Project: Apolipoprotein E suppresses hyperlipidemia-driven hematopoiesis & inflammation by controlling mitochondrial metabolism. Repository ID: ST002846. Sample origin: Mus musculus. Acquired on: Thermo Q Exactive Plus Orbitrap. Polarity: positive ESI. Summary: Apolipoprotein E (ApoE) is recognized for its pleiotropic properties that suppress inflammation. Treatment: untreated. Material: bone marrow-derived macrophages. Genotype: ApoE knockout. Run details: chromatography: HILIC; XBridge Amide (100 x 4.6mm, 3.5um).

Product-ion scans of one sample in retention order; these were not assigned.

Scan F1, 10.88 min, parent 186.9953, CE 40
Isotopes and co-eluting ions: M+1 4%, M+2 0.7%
58.2968:22 60.2777:27 62.0002:31 96.1835:30 104.9924:999 120.8035:26 132.6198:29 161.5234:31

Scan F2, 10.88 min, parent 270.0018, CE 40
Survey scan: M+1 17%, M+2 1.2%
104.9924:999 105.9957:533

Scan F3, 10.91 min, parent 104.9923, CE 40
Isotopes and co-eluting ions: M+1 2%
58.4235:390 64.0160:999 73.2861:497 73.6823:489 79.6566:420

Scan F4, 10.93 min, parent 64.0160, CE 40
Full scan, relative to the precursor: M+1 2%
50.3036:902 50.3252:697 50.5389:886 50.6775:769 50.9170:758 50.9303:707 51.6356:780 52.1700:890 52.3945:822 54.3715:965 55.7775:830 57.3118:999 57.5794:846 57.7929:932 58.6494:816 59.1423:905 59.9663:864 62.4189:917

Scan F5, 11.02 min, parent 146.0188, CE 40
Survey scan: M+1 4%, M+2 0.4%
53.6731:47 55.3313:59 55.7526:51 61.8974:60 97.2826:58 104.9924:999 141.7568:73

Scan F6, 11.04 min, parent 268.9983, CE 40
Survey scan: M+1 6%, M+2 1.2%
104.9924:999

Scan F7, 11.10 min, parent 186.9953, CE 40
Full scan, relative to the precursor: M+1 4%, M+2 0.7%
50.5191:24 61.6267:29 67.2167:25 104.9924:999

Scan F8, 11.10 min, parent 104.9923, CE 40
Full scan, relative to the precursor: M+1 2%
51.6843:488 52.1203:463 52.1929:443 52.5541:480 62.9942:523 64.0159:999 67.0780:510

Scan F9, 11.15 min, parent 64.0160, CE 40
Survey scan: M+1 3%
53.7365:925 58.5224:999

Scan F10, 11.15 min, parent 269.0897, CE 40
104.9923:999

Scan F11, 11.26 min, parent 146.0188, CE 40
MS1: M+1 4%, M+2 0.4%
52.2044:60 56.1141:61 56.1244:53 56.6352:55 57.3825:52 59.4599:53 68.1536:60 84.2912:70 86.1201:70 86.8146:76 86.9513:68 104.9923:999 112.2720:60 115.7265:73 116.8145:68

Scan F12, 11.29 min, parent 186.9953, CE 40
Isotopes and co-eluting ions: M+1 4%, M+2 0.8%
53.0576:24 61.0256:26 104.9924:999 118.9757:33

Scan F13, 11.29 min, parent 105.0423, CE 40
64.6189:746 75.2130:999 83.2542:713

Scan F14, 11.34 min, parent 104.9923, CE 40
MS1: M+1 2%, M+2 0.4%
59.6889:880 85.3012:899 103.3801:999

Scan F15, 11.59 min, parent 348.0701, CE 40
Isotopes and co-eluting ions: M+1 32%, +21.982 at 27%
97.0285:95 136.0619:999

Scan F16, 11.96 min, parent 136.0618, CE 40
91.0542:74 136.0618:999

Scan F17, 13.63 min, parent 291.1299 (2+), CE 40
67.6047:86 67.6712:103 70.0652:999 74.7348:80 83.3391:95 86.0599:111 88.0395:202 115.0870:158 116.0707:676 125.0710:220 134.0453:148 158.0927:178 159.0767:263 176.0666:257 186.9175:120 263.1487:105 501.5657:106

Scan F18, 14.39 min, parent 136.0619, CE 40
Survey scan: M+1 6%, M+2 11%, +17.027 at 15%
91.0539:40 136.0618:999

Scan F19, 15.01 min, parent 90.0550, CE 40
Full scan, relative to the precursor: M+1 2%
72.0809:999 90.0551:363

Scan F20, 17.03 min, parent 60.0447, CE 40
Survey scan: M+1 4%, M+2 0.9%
52.6562:999

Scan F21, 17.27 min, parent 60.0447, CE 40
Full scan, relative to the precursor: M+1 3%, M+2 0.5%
54.4271:999 55.0797:752 55.2390:854

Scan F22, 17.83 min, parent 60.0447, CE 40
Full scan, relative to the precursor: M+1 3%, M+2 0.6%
58.8103:999

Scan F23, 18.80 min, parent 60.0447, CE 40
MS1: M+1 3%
50.8752:881 52.8609:855 53.7673:999
